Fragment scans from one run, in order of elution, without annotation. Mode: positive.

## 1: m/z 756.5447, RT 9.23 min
m/z	Height
756.538	100
697.527	6
696.516	13
644.410	12
584.391	7
320.148	37
302.140	7
292.155	6
274.142	9
226.950	11

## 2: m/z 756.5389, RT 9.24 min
m/z	Height
756.539	100
696.520	16
644.410	9
584.381	10
321.149	9
320.149	42
302.135	7
274.143	9
256.134	8
226.950	9

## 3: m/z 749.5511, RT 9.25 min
m/z	Height
749.558	100
747.513	27
687.476	12
270.977	18
269.100	10
251.093	48
226.951	31
216.923	31
200.950	28
158.960	16

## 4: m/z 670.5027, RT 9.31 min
m/z	Height
670.502	100
559.373	11
558.378	29
558.286	6
447.245	6
446.244	11
226.951	9
200.954	8
200.935	8
158.965	6

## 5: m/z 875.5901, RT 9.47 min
m/z	Height
875.587	100
873.628	29
873.527	12
872.621	51
872.553	14
816.562	11
815.568	21
323.113	53
305.099	15
277.090	12

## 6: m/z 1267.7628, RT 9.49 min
m/z	Height
1202.750	12
1201.785	45
1200.803	69
1200.609	10
1199.782	100
1199.637	14
1199.577	8
824.589	5
226.945	10
176.068	6

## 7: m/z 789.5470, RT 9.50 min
m/z	Height
789.549	100
787.606	8
729.536	15
677.426	10
297.095	31
279.084	19
235.092	9
226.949	12
207.097	7
184.071	68

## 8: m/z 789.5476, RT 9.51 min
m/z	Height
789.549	100
787.594	7
786.576	7
729.528	19
677.425	9
617.400	10
297.091	27
279.084	18
226.946	7
184.071	50

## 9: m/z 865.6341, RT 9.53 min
m/z	Height
865.643	100
613.482	7
362.919	5
336.914	5
270.975	9
226.947	13
216.926	10
200.945	7
158.966	10
135.007	5

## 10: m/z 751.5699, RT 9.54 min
m/z	Height
751.572	100
709.542	1
709.431	1
470.313	1
469.312	3
469.276	1
226.953	3
218.917	1
216.916	1
158.961	2

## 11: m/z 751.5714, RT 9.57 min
m/z	Height
751.568	100
709.515	2
709.382	1
470.328	2
469.321	3
469.301	2
469.267	2
342.873	1
226.952	4
216.921	4

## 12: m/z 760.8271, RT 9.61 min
m/z	Height
362.930	14
354.888	9
352.900	22
294.934	14
226.946	100
218.918	15
216.925	53
200.953	16
184.073	24
158.962	17

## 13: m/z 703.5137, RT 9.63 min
m/z	Height
703.510	100
592.390	13
591.390	29
479.257	7
362.923	4
322.168	4
294.938	3
226.950	53
190.126	3
158.960	12

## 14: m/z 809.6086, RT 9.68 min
m/z	Height
809.611	100
627.528	8
527.350	6
336.919	6
270.980	5
226.952	9
200.954	17
184.070	8
158.962	7
146.979	12

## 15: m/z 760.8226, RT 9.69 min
m/z	Height
352.892	12
352.849	8
270.977	11
226.949	100
218.919	8
216.919	55
200.949	10
184.072	22
158.960	13
135.005	8

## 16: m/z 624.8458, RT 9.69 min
m/z	Height
623.029	20
622.029	100
541.011	7
540.003	13
477.969	8
226.946	20
218.918	5
216.923	25
200.954	14
158.964	15

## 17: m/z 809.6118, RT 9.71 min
m/z	Height
809.610	100
627.533	3
527.359	3
336.925	3
270.977	2
226.952	4
218.917	2
200.948	4
184.069	3
146.978	6

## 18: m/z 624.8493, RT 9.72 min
m/z	Height
623.034	20
622.029	100
621.517	6
540.001	11
455.980	6
393.956	6
226.952	39
216.923	23
200.955	6
158.965	24

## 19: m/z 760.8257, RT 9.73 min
m/z	Height
354.887	7
352.896	11
270.976	13
227.956	15
226.950	100
218.919	14
216.920	47
200.951	17
184.069	21
158.964	17

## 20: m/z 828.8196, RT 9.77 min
m/z	Height
825.598	12
420.885	17
362.923	10
352.895	24
294.928	11
226.951	100
218.918	13
216.920	35
184.075	17
158.966	15

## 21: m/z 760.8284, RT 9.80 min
m/z	Height
420.887	11
362.927	9
352.899	27
226.951	100
218.919	10
216.922	43
200.951	23
184.072	17
158.965	21
135.004	11

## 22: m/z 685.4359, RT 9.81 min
m/z	Height
685.436	100
226.949	1

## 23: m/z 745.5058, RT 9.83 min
m/z	Height
686.436	12
685.430	18
404.913	15
336.924	24
270.978	32
226.951	49
200.953	100
162.047	10
158.957	20
135.003	25

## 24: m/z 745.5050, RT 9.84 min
m/z	Height
685.443	9
404.920	11
404.904	9
336.924	14
270.979	31
226.946	22
202.957	5
200.951	100
158.963	9
135.001	19

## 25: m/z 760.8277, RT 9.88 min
m/z	Height
420.884	7
362.922	15
294.935	9
284.907	11
226.949	100
226.903	12
216.920	36
200.953	10
184.072	15
158.965	16

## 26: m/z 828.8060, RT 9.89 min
m/z	Height
488.871	11
420.876	17
362.927	23
352.895	29
226.953	100
218.926	10
216.922	35
200.951	14
184.071	9
158.963	24

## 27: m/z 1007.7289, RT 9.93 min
m/z	Height
1007.732	100
566.893	5
530.860	5
462.862	4
430.907	12
362.926	10
270.978	7
226.948	22
200.951	5
158.963	10

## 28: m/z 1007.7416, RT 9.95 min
m/z	Height
1007.743	100
530.865	5
430.909	19
362.924	12
336.926	10
270.978	20
226.950	49
158.955	9
146.982	6
134.998	6

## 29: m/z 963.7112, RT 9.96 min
m/z	Height
963.710	100
430.922	5
421.898	3
420.887	8
420.850	3
362.928	7
352.899	5
336.923	4
226.946	25
216.920	5

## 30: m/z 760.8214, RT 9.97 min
m/z	Height
362.925	12
352.892	20
226.949	100
226.899	8
218.916	26
216.920	42
200.950	23
184.070	13
158.962	10
135.000	10

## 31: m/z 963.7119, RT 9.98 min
m/z	Height
963.717	100
430.903	5
420.881	7
352.887	5
270.977	4
227.957	3
226.950	27
216.920	5
200.953	4
158.963	4

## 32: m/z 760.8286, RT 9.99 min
m/z	Height
422.889	8
362.934	13
352.901	19
270.978	13
226.948	100
218.923	14
216.922	59
200.952	8
184.074	14
158.961	17

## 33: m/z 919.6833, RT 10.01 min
m/z	Height
919.687	100
917.630	7
430.906	3
410.860	3
362.939	3
294.943	3
270.978	3
226.950	14
216.929	3
158.964	3

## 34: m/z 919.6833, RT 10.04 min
m/z	Height
919.679	100
917.625	5
430.888	3
362.921	5
351.113	3
336.914	3
226.948	20
216.920	4
200.944	3
158.967	6

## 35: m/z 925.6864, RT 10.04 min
m/z	Height
925.696	100
922.684	9
921.685	8
488.864	7
362.921	7
294.939	6
270.970	6
226.949	33
200.951	8
158.963	15

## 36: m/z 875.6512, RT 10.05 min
m/z	Height
875.658	100
627.527	5
472.887	4
362.923	4
270.967	9
226.949	20
216.921	5
200.949	12
158.960	9
135.000	4

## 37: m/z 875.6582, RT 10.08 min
m/z	Height
875.658	100
810.606	5
430.912	5
362.924	7
336.917	5
270.966	7
226.950	30
200.953	5
158.961	9
146.980	7

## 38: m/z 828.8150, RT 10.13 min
m/z	Height
420.886	15
362.920	16
354.893	16
352.899	21
284.909	16
270.980	26
226.951	100
216.922	57
200.944	22
158.960	26

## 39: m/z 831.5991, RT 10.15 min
m/z	Height
831.606	72
420.876	22
362.922	17
270.967	19
226.949	100
218.912	19
216.918	35
200.947	19
184.071	19
158.962	21

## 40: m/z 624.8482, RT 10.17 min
m/z	Height
623.034	30
622.031	100
558.015	11
540.015	17
340.357	8
226.949	37
218.915	12
216.921	22
200.948	12
158.963	29

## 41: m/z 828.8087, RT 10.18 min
m/z	Height
826.582	12
825.646	14
420.881	13
352.899	19
226.951	100
218.920	17
216.922	25
200.940	12
184.074	12
158.964	14

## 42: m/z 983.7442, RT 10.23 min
m/z	Height
983.744	100
472.895	6
437.178	6
378.931	6
362.925	6
294.944	6
226.953	51
226.923	8
158.961	10
135.002	6

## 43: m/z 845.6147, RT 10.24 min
m/z	Height
845.614	100
785.587	16
336.932	19
297.091	33
279.089	17
235.093	15
226.949	47
216.921	10
200.943	30
158.962	16

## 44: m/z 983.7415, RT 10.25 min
m/z	Height
983.738	100
498.906	4
430.911	5
362.935	5
336.933	8
270.979	6
226.949	30
216.927	5
200.947	8
158.961	9

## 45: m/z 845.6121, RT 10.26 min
m/z	Height
845.610	100
785.596	12
733.500	18
297.096	24
279.088	22
270.975	13
226.950	45
200.953	27
184.068	14
134.998	13

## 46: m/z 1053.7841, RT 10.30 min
m/z	Height
1053.794	100
847.621	3
447.892	5
430.915	5
378.916	4
362.930	8
352.893	5
270.974	5
226.950	38
158.965	6

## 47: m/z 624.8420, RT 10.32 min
m/z	Height
623.039	21
623.004	13
622.037	100
540.016	22
415.965	11
413.976	9
226.953	50
216.923	36
200.953	16
158.964	22

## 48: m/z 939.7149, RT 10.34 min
m/z	Height
939.712	100
430.918	12
404.914	9
394.896	7
362.920	16
336.928	6
270.981	14
226.949	76
200.949	21
158.956	7

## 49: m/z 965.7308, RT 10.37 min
m/z	Height
965.728	100
488.848	2
430.913	3
420.890	4
362.924	2
352.899	5
309.273	2
226.951	15
216.913	2
158.961	5

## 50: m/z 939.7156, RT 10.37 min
m/z	Height
939.713	91
430.926	18
392.890	12
362.921	21
336.931	11
294.935	12
270.971	19
226.951	100
200.952	17
158.965	14

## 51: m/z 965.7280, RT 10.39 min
m/z	Height
965.727	100
430.919	2
420.887	2
362.922	3
352.898	3
270.979	3
226.952	6
216.921	2
200.954	1
158.955	2

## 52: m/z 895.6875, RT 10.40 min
m/z	Height
895.692	100
824.578	8
765.444	8
422.878	11
420.885	20
362.926	10
270.972	19
226.949	57
216.914	17
158.964	13

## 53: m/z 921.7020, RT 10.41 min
m/z	Height
921.702	100
515.883	2
447.905	2
430.914	3
378.915	2
336.918	2
294.936	3
226.949	12
216.921	2
200.948	3

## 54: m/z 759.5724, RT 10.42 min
m/z	Height
759.571	100
648.449	10
647.449	19
362.924	6
352.908	6
226.950	43
218.920	7
216.918	24
184.070	6
158.964	16

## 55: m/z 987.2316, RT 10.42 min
m/z	Height
987.238	94
985.234	100
984.742	13
984.698	11
983.725	9
921.700	8
362.919	9
270.965	5
226.948	31
158.962	8

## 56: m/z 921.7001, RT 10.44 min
m/z	Height
921.699	100
447.911	2
430.912	2
362.920	2
270.977	2
243.936	1
226.950	10
200.951	2
158.962	1
135.002	1

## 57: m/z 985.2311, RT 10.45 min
m/z	Height
985.237	100
983.721	11
355.065	8
299.055	6
270.974	6
240.096	6
239.090	11
226.950	30
200.949	6
158.963	8

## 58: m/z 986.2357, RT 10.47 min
m/z	Height
986.234	100
984.734	6
983.724	8
431.090	5
362.929	4
355.060	4
239.094	7
226.947	25
225.043	5
158.957	7

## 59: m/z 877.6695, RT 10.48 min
m/z	Height
877.671	100
472.897	3
404.913	4
336.929	6
270.971	4
226.952	11
200.946	6
158.964	4
146.976	3
135.003	3

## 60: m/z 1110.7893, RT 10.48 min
m/z	Height
634.881	16
566.887	44
498.895	27
430.910	79
362.925	48
294.928	16
226.948	100
200.958	13
158.962	21
135.000	14

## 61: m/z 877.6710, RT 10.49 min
m/z	Height
877.670	100
810.599	3
751.531	2
336.921	7
270.975	2
226.948	9
200.950	6
158.963	3
146.981	2
135.000	2

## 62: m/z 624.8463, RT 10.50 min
m/z	Height
623.028	12
622.030	100
558.000	10
541.014	6
540.003	12
477.995	8
340.353	6
226.949	37
216.923	21
158.961	23

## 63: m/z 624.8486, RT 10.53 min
m/z	Height
623.038	12
622.025	100
540.006	19
477.971	10
226.950	43
218.916	9
216.919	23
200.945	11
158.964	24
134.994	8

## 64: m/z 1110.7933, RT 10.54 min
m/z	Height
702.889	11
634.851	10
566.877	19
498.910	30
430.912	76
362.923	54
294.938	21
226.949	100
216.926	11
158.963	12

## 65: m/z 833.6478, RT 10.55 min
m/z	Height
833.652	100
430.907	9
362.924	7
352.901	5
270.975	11
226.950	51
226.893	5
218.921	5
200.951	15
158.968	8

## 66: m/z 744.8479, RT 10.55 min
m/z	Height
404.917	8
362.925	13
336.926	14
270.973	21
226.951	31
216.928	6
200.951	100
158.964	10
135.002	18
132.983	5

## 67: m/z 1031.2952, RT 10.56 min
m/z	Height
488.868	15
430.924	29
430.888	15
420.886	20
362.921	24
352.892	14
270.978	13
226.949	100
158.962	13
135.000	19

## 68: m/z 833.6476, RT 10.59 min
m/z	Height
833.651	99
430.920	24
420.901	7
362.926	20
270.982	7
244.970	10
226.951	100
218.925	10
200.943	10
158.959	20

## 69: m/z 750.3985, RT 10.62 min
m/z	Height
750.410	6
712.396	19
711.379	61
710.378	47
709.382	100
616.547	8
226.946	19
216.927	7
158.962	8
134.999	13

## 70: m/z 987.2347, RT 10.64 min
m/z	Height
987.236	82
985.236	100
984.993	4
984.931	3
357.070	3
301.061	2
270.981	2
240.084	2
226.950	15
158.961	4

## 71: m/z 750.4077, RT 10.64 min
m/z	Height
712.378	22
711.380	74
711.278	7
710.384	58
709.378	100
616.561	7
270.976	12
226.949	34
216.918	6
135.002	7

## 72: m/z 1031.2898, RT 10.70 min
m/z	Height
488.873	13
430.912	33
420.897	15
420.868	16
352.889	23
294.947	13
270.968	13
226.950	100
216.919	13
135.000	13

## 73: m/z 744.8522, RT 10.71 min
m/z	Height
404.918	15
336.926	24
271.973	7
270.977	44
270.939	8
226.948	33
200.950	100
184.075	6
158.967	8
135.001	15

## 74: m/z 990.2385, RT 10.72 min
m/z	Height
990.240	21
988.241	78
987.235	100
987.041	7
986.236	68
362.917	8
336.930	9
270.977	8
226.951	28
158.959	7

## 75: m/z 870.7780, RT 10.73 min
m/z	Height
566.865	4
430.912	13
362.929	16
294.947	5
270.980	10
270.961	9
226.951	100
200.952	16
158.964	27
135.001	15

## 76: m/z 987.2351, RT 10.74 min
m/z	Height
987.240	82
985.240	100
984.995	3
984.928	3
430.901	3
362.925	4
300.061	3
239.095	3
226.951	17
158.961	5

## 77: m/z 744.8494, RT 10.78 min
m/z	Height
474.942	7
404.917	7
336.926	19
270.969	39
270.917	7
226.947	29
200.949	100
158.962	10
158.938	5
135.000	28

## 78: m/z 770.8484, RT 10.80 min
m/z	Height
430.906	7
362.924	16
336.925	2
298.024	2
294.935	10
227.955	7
226.949	100
200.948	3
184.071	5
158.962	19

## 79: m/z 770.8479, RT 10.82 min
m/z	Height
430.909	5
362.924	12
294.934	4
294.886	2
227.954	6
226.948	100
200.951	4
184.069	4
159.968	2
158.962	17

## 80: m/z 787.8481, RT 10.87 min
m/z	Height
430.905	13
380.962	10
362.922	13
312.032	9
270.975	10
243.935	17
226.947	86
200.942	17
184.071	100
158.962	22

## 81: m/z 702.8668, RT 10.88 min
m/z	Height
500.972	1
430.916	4
430.880	2
362.927	13
294.936	4
228.951	2
227.954	2
226.950	100
200.948	1
158.963	29

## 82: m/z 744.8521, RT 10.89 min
m/z	Height
380.927	6
336.928	33
270.981	82
270.920	9
265.967	8
226.951	46
200.951	100
200.912	9
158.959	7
135.001	23

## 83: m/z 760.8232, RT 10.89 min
m/z	Height
362.923	10
352.896	12
270.972	12
226.950	100
218.921	10
216.923	32
200.949	13
184.071	15
158.962	22
135.002	11

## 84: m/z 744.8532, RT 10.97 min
m/z	Height
404.914	14
336.924	29
294.931	7
270.970	50
269.994	13
226.949	23
201.949	6
200.949	100
134.999	37
134.016	9

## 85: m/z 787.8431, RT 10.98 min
m/z	Height
404.913	11
315.000	12
312.040	10
270.974	13
244.977	10
243.937	20
226.949	71
185.069	12
184.070	100
158.957	19

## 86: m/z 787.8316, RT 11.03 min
m/z	Height
430.904	9
406.949	8
380.954	10
312.039	12
244.981	14
243.940	15
226.946	71
200.950	20
184.070	100
158.960	21

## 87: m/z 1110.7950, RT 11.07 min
m/z	Height
702.858	8
634.881	21
567.897	7
566.889	17
498.897	38
430.912	58
362.924	44
294.935	9
270.982	6
226.951	100

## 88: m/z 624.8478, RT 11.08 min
m/z	Height
623.025	25
622.027	100
558.012	14
540.006	30
477.986	11
226.952	43
216.921	34
200.954	11
158.964	18
135.001	23

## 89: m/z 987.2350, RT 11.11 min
m/z	Height
987.229	100
985.232	98
985.064	12
430.908	10
362.921	17
294.939	13
270.970	10
227.955	10
226.948	58
158.962	28

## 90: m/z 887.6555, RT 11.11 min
m/z	Height
887.662	100
775.539	19
775.485	9
362.898	13
270.976	26
270.947	8
226.951	46
216.916	8
158.961	13
134.999	8

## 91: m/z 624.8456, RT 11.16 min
m/z	Height
623.027	19
622.029	100
539.989	16
477.992	13
475.976	9
393.973	8
226.952	44
216.919	18
200.948	9
158.961	20

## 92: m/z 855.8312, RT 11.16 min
m/z	Height
430.909	14
362.912	15
311.919	13
294.942	22
270.977	18
242.934	10
226.950	100
226.911	13
200.954	17
158.961	10

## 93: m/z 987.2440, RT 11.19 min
m/z	Height
987.235	92
985.237	100
985.070	13
430.916	17
420.864	8
362.925	32
226.952	75
216.930	11
158.964	13
134.998	15

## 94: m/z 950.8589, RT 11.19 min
m/z	Height
474.940	28
472.909	17
430.916	28
404.914	21
338.976	17
336.927	19
270.976	73
226.950	100
200.954	39
135.002	20

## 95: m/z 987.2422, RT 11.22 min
m/z	Height
987.240	65
985.244	100
447.902	9
430.914	16
362.922	17
294.943	9
270.984	10
270.955	8
226.949	72
158.963	14

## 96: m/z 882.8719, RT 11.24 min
m/z	Height
474.930	18
472.907	14
406.956	17
362.931	17
336.923	22
270.975	100
226.950	57
200.950	42
158.966	20
134.995	13

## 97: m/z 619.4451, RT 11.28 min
m/z	Height
558.016	29
540.995	22
540.003	50
477.713	17
280.993	23
226.951	100
200.893	18
158.963	31
135.006	29
134.022	18

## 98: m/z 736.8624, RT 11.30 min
m/z	Height
430.914	10
362.929	19
294.941	12
270.980	9
226.950	100
200.948	7
200.934	6
158.965	6
158.937	5
134.996	6

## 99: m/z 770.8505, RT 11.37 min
m/z	Height
431.914	3
430.917	7
362.922	12
294.934	6
227.948	4
226.950	100
184.070	2
162.053	2
158.962	21
158.935	2

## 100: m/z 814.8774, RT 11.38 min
m/z	Height
404.914	15
362.926	11
336.918	29
270.976	100
226.952	76
200.950	38
158.964	14
146.983	11
135.004	14
134.986	13

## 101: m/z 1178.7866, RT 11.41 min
m/z	Height
770.854	21
702.862	35
634.888	22
566.886	39
498.901	55
430.912	100
406.945	14
362.918	46
294.905	11
226.950	80

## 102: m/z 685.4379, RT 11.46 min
m/z	Height
685.439	100
550.993	5
328.899	5
276.950	8
231.098	5
226.949	13
211.039	5
158.951	11
134.995	9

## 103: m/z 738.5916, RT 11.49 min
m/z	Height
672.624	17
671.611	53
671.483	8
670.612	100
670.541	25
670.454	7
404.920	10
270.982	14
226.949	57
158.950	12

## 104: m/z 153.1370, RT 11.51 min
m/z	Height
153.136	100
125.105	16
111.086	5
98.080	6
97.073	4
96.079	11

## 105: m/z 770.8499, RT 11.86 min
m/z	Height
430.909	7
362.920	12
294.936	5
227.955	3
227.915	2
226.988	2
226.950	100
226.892	2
184.066	2
158.960	16

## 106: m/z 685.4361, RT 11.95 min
m/z	Height
685.437	100
243.946	5
226.953	8
226.936	6
140.965	9

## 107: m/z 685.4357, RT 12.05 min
m/z	Height
685.434	100
472.892	4
343.211	5
226.944	13
200.941	8

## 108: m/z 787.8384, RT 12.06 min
m/z	Height
380.947	8
362.926	10
314.995	7
294.930	6
244.976	13
243.944	21
226.950	100
200.953	10
184.071	42
158.963	17

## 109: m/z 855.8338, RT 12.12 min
m/z	Height
447.906	17
430.909	11
378.911	17
362.932	18
312.040	10
310.918	12
270.975	11
243.946	24
226.947	100
158.963	14

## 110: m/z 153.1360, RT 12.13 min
m/z	Height
153.137	100
125.105	10
123.068	5
111.083	8
108.081	4
98.067	5
97.072	5

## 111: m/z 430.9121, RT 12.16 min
m/z	Height
429.323	13
373.216	5
227.952	5
226.948	38
158.962	100

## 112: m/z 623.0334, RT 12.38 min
m/z	Height
623.028	86
558.015	36
540.004	100
477.988	36
475.986	25
455.991	18
415.969	17
413.978	21
393.964	13
331.950	16

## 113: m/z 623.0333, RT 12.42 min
m/z	Height
623.031	100
558.016	31
540.007	94
477.991	39
475.995	25
455.982	23
415.970	12
413.975	18
393.966	29
289.943	14

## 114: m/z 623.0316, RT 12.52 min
m/z	Height
623.033	100
558.017	27
540.007	89
477.989	41
475.994	24
455.987	12
415.972	13
413.982	13
393.970	20
331.944	10

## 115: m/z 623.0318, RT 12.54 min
m/z	Height
623.031	87
558.017	31
541.008	13
540.007	100
477.990	37
475.996	17
455.983	20
415.975	13
413.979	17
393.971	21

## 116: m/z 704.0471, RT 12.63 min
m/z	Height
645.016	26
644.009	100
622.010	10
579.142	5
521.791	7
467.791	5
184.076	7

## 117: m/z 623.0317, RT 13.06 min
m/z	Height
623.033	84
558.017	28
541.010	12
540.006	100
477.988	35
475.993	21
455.985	16
415.967	12
413.979	14
393.971	22

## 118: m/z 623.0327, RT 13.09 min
m/z	Height
623.032	90
558.019	33
540.006	100
477.989	43
475.992	27
455.986	23
415.972	16
413.977	17
393.973	24
331.951	14

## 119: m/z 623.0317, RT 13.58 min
m/z	Height
623.032	94
558.020	36
541.005	14
540.007	100
477.988	44
475.992	25
455.987	24
415.969	15
413.976	19
393.971	28

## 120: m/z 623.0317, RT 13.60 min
m/z	Height
623.034	87
558.018	34
541.009	14
540.006	100
477.989	40
475.996	29
455.988	19
415.971	14
413.975	15
393.970	22

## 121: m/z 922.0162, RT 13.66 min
m/z	Height
922.018	100
872.996	3
677.989	4
622.867	4

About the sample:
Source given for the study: animalia
Acquired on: maXis
Preparation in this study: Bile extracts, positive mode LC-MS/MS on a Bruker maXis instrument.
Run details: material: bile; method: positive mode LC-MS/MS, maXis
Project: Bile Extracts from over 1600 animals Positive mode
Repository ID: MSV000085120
